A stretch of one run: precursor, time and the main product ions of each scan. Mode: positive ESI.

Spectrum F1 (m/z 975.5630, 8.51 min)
#mz|relative abundance
334.2467|0.02
335.2629|0.04
336.2614|0.02
612.4728|0.02
613.4789|0.02
681.3481|0.05
975.5675|1.00

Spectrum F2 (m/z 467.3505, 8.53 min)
#mz|relative abundance
242.2858|0.07
467.3494|1.00

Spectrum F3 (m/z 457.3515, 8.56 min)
#mz|relative abundance
139.0391|0.12
455.3639|0.04
457.3519|1.00

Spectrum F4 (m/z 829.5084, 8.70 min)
#mz|relative abundance
184.0732|0.02
313.2743|0.01
333.2073|0.02
335.2535|0.01
336.2641|0.01
349.2354|0.02
519.2872|0.07
551.2830|0.02
575.5140|0.02
827.4908|0.03
829.5081|1.00

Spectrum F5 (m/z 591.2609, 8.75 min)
#mz|relative abundance
473.2488|0.02
477.3885|0.03
487.2469|0.03
531.2361|0.10
532.2444|0.08
533.2496|0.02
589.2432|0.11
591.2603|1.00

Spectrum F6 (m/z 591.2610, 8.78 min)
#mz|relative abundance
460.2263|0.01
461.2370|0.01
473.2357|0.01
485.2287|0.01
487.2505|0.03
488.2544|0.01
492.2545|0.01
505.2190|0.02
529.2226|0.02
530.2297|0.01
531.2352|0.08
532.2446|0.08
533.2532|0.17
534.2571|0.07
564.2444|0.01
565.2842|0.01
589.2443|0.14
591.2607|1.00

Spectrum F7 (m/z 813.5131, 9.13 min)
#mz|relative abundance
146.9810|0.01
184.0742|0.13
185.0727|0.01
317.2086|0.01
333.2395|0.01
335.2590|0.01
336.2578|0.01
519.2935|0.09
520.2917|0.03
535.2880|0.06
536.2867|0.01
537.2899|0.01
633.5958|0.01
813.5116|1.00

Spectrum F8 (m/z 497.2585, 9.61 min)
#mz|relative abundance
225.0445|0.02
335.2592|0.04
494.5669|1.00
495.5681|0.39

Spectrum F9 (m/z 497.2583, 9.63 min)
#mz|relative abundance
494.5655|1.00
495.5676|0.55

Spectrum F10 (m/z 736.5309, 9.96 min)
#mz|relative abundance
184.0728|0.24
306.2796|0.04
736.5342|1.00

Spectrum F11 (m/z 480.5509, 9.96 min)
#mz|relative abundance
480.5501|1.00

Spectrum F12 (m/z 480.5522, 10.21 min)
#mz|relative abundance
480.5517|1.00

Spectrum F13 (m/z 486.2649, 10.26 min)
#mz|relative abundance
97.0299|0.70
127.0390|0.54
146.9635|0.48
176.9695|0.66
188.9694|1.00
189.0060|0.70
190.9697|0.74
203.0172|0.67
205.0154|0.45
311.0281|0.52
313.0205|0.51
313.2725|0.51
336.2695|0.49

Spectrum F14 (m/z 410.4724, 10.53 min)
#mz|relative abundance
410.4729|1.00

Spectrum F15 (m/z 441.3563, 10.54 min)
#mz|relative abundance
184.0750|0.04
441.3551|1.00

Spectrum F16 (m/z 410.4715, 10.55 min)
#mz|relative abundance
186.2251|0.04
410.4730|1.00

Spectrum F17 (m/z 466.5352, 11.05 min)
#mz|relative abundance
466.5364|1.00

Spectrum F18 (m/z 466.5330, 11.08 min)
#mz|relative abundance
466.4531|0.04
466.5338|1.00

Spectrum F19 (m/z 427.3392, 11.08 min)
#mz|relative abundance
133.9781|0.05
427.3392|1.00

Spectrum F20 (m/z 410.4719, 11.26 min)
#mz|relative abundance
186.2230|0.02
410.4710|1.00

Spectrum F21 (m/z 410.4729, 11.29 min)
#mz|relative abundance
410.4716|1.00

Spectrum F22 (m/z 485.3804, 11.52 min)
#mz|relative abundance
485.3823|1.00

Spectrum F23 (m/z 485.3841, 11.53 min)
#mz|relative abundance
482.5564|0.04
485.3814|1.00

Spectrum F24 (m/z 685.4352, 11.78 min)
#mz|relative abundance
683.4379|0.02
685.4368|1.00

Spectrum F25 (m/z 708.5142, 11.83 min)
#mz|relative abundance
439.2061|0.17
495.2651|0.59
496.2657|0.15
497.2733|0.08
551.3298|1.00
552.3278|0.25
553.3408|0.07
607.3915|0.84
608.3931|0.43
609.3953|0.13
663.4551|0.59
664.4578|0.33
665.4532|0.05
705.4858|0.06
705.8024|0.09
708.5051|0.05

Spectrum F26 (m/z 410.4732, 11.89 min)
#mz|relative abundance
410.4710|1.00

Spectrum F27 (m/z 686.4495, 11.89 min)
#mz|relative abundance
365.2307|0.04
423.2597|0.04
423.7623|0.04
670.7723|0.04
686.4496|1.00

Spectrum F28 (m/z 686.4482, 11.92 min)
#mz|relative abundance
336.1987|0.04
394.2405|0.05
475.2764|0.04
670.7878|0.04
671.1093|0.04
671.4474|0.05
686.4469|1.00

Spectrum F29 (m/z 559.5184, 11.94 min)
#mz|relative abundance
557.4396|0.16
559.5179|1.00

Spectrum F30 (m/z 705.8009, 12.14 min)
#mz|relative abundance
394.2507|0.04
452.7909|0.05
705.8016|1.00

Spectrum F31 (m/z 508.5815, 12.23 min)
#mz|relative abundance
506.5652|0.05
508.5825|1.00

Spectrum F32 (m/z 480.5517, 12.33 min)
#mz|relative abundance
176.0638|0.05
480.5505|1.00

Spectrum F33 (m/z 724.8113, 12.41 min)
#mz|relative abundance
625.5126|0.10
685.4303|0.21
686.4344|0.11
724.8099|1.00

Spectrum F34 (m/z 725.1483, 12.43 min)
#mz|relative abundance
417.2440|0.07
423.7661|0.06
685.4295|0.07
686.4393|0.08
709.4849|0.08
709.8121|0.07
710.1514|0.06
723.4943|0.06
725.1447|1.00

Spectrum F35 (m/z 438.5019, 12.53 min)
#mz|relative abundance
438.5038|1.00

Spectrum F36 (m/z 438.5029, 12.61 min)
#mz|relative abundance
438.5038|1.00

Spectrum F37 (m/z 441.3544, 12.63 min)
#mz|relative abundance
438.5037|0.30
439.5071|0.16
441.3541|1.00

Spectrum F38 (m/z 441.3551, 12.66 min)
#mz|relative abundance
438.5043|0.34
439.3770|0.02
439.5073|0.17
441.3546|1.00

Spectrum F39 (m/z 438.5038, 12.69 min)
#mz|relative abundance
438.5035|1.00

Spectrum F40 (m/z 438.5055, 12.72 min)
#mz|relative abundance
438.5044|1.00

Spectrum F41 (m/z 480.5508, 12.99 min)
#mz|relative abundance
480.5508|1.00

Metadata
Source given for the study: food metagenome
Instrument: maXis
This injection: setting: food; food type: Tea_oolong; extract: ethanol; material: Orchid Oolong; method: C18 RP-UHPLC, positive mode, Bruker maXis Impact
Dataset: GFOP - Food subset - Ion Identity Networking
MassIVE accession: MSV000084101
